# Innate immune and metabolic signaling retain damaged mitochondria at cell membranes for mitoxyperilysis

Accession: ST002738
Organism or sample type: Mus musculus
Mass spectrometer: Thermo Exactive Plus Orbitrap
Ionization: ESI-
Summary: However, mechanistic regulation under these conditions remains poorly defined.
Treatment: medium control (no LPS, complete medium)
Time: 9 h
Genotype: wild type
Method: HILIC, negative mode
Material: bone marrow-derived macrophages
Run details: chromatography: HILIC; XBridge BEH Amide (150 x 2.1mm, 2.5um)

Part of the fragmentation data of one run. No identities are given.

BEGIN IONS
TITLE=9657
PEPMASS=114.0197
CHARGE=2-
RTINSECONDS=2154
52.019 13
57.893 3
65.989 3
71.836 3
72.009 8
72.993 26
86.764 4
88.016 3
88.986 3
91.172 3
96.009 100
98.646 3
99.391 3
114.020 28
END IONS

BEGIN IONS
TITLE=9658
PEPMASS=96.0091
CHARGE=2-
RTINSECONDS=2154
52.019 35
52.654 6
55.274 5
68.014 10
68.739 5
69.549 5
70.442 5
77.969 47
88.721 5
96.009 100
103.633 6
105.647 6
END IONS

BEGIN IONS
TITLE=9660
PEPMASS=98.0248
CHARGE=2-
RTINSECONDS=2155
50.686 1
52.613 1
53.987 1
56.326 1
56.462 1
56.589 1
60.010 1
73.720 1
81.822 1
90.633 1
98.025 100
END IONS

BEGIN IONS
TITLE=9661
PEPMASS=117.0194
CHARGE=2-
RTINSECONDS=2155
59.013 2
73.029 100
99.009 10
117.019 23
END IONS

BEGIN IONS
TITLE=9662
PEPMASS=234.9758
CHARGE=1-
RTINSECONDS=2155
59.013 100
131.973 8
175.963 8
END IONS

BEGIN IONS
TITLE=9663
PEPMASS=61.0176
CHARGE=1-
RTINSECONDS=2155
60.988 9
60.993 5
61.018 100
END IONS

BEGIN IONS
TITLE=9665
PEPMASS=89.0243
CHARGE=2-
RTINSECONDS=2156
59.013 68
60.440 3
60.993 37
74.742 3
82.360 3
86.794 3
89.024 100
91.634 3
93.771 3
99.926 3
100.352 3
100.695 3
101.539 3
107.954 3
END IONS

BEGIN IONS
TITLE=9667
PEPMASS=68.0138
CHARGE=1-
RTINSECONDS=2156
50.003 57
65.998 3
68.014 100
END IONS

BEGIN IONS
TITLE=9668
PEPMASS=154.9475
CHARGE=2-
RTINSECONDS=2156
59.013 6
68.376 1
72.993 1
103.039 1
103.729 1
111.045 2
111.081 2
122.532 1
134.079 1
135.428 1
137.061 1
154.948 100
165.855 1
172.958 6
END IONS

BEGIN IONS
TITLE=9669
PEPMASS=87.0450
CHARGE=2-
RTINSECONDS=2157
51.972 4
52.967 4
53.971 4
58.296 5
62.671 4
66.836 4
70.790 4
75.741 4
83.019 4
87.045 100
90.769 4
93.363 4
104.348 4
END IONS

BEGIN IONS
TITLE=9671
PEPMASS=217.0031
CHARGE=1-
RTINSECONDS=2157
59.013 100
174.993 41
217.003 8
END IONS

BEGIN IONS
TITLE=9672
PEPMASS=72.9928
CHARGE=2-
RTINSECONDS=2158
51.271 1
59.765 1
61.688 1
67.620 1
71.280 1
72.993 100
END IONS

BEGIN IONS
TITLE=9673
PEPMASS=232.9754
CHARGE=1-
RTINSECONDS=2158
59.013 100
75.008 3
172.977 2
188.986 5
214.914 7
END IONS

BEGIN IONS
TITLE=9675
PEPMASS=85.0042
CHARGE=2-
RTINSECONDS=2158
52.961 1
53.238 1
55.365 1
57.993 10
59.014 1
63.864 1
68.699 1
68.768 1
85.004 100
98.857 1
END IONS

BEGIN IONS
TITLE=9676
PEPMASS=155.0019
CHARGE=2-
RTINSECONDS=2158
50.741 14
52.633 14
52.736 18
54.017 15
57.688 17
59.013 46
60.369 17
69.632 15
95.230 18
111.081 34
124.380 18
134.726 18
167.293 25
172.958 100
END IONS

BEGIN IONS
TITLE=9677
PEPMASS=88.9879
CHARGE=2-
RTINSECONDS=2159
54.672 4
58.160 4
59.013 100
60.993 50
62.845 4
64.873 4
68.278 4
70.786 4
70.853 3
73.222 5
75.467 4
84.748 4
88.988 31
103.368 4
END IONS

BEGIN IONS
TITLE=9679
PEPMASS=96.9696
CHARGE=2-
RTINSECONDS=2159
78.959 100
96.970 21
END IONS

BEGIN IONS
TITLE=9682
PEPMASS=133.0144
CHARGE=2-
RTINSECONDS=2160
59.013 3
71.013 42
72.993 11
76.970 2
89.024 8
115.004 100
133.014 42
END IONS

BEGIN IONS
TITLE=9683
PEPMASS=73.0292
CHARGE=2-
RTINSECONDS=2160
50.598 1
52.853 1
59.747 1
67.036 1
68.913 1
73.029 100
80.584 1
END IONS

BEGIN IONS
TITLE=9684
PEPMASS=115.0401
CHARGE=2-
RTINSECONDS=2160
59.013 19
71.013 16
71.050 100
73.040 3
88.632 2
97.030 11
115.040 54
END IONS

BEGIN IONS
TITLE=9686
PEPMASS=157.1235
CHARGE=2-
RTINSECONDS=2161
57.034 1
59.013 5
69.034 1
75.008 7
81.406 1
95.050 1
96.033 1
97.066 6
111.082 2
113.061 6
113.097 9
114.989 2
139.077 9
157.124 100
END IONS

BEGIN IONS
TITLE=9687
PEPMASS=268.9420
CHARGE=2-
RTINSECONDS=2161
70.892 2
89.166 3
107.946 2
117.282 2
164.931 39
166.911 100
182.942 10
184.921 36
206.781 3
208.921 68
225.553 3
226.932 78
240.342 3
245.573 3
END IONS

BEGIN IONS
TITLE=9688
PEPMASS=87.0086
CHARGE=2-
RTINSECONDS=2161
65.228 10
71.813 11
76.880 9
84.311 9
87.009 100
89.747 10
91.149 11
END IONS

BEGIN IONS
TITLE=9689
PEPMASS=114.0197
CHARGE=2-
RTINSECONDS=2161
52.019 16
63.712 3
63.804 3
72.009 8
72.993 21
74.066 3
75.796 3
78.834 3
91.632 7
91.634 4
96.009 100
103.692 3
112.257 4
114.020 30
END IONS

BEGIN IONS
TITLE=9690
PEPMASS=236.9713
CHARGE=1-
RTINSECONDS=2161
59.013 100
78.959 3
133.968 10
176.971 9
177.958 8
194.982 46
END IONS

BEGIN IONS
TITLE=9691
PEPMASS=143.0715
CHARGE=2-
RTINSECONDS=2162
57.034 21
59.013 44
60.295 4
60.544 4
60.999 4
69.016 5
71.050 8
83.050 30
87.428 4
97.066 12
99.082 32
104.481 5
125.061 27
143.072 100
END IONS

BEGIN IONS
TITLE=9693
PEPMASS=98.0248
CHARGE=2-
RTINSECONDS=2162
61.679 1
70.029 1
74.348 1
75.388 1
76.727 1
80.405 1
98.025 100
104.594 1
END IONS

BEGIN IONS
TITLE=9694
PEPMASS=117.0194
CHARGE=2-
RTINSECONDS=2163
59.013 3
73.029 100
99.009 10
117.019 24
END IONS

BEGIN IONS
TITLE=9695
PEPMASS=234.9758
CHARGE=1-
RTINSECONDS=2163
59.013 100
131.973 9
175.963 6
END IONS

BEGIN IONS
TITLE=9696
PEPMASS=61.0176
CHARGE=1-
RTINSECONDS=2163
60.988 8
60.993 4
61.018 100
END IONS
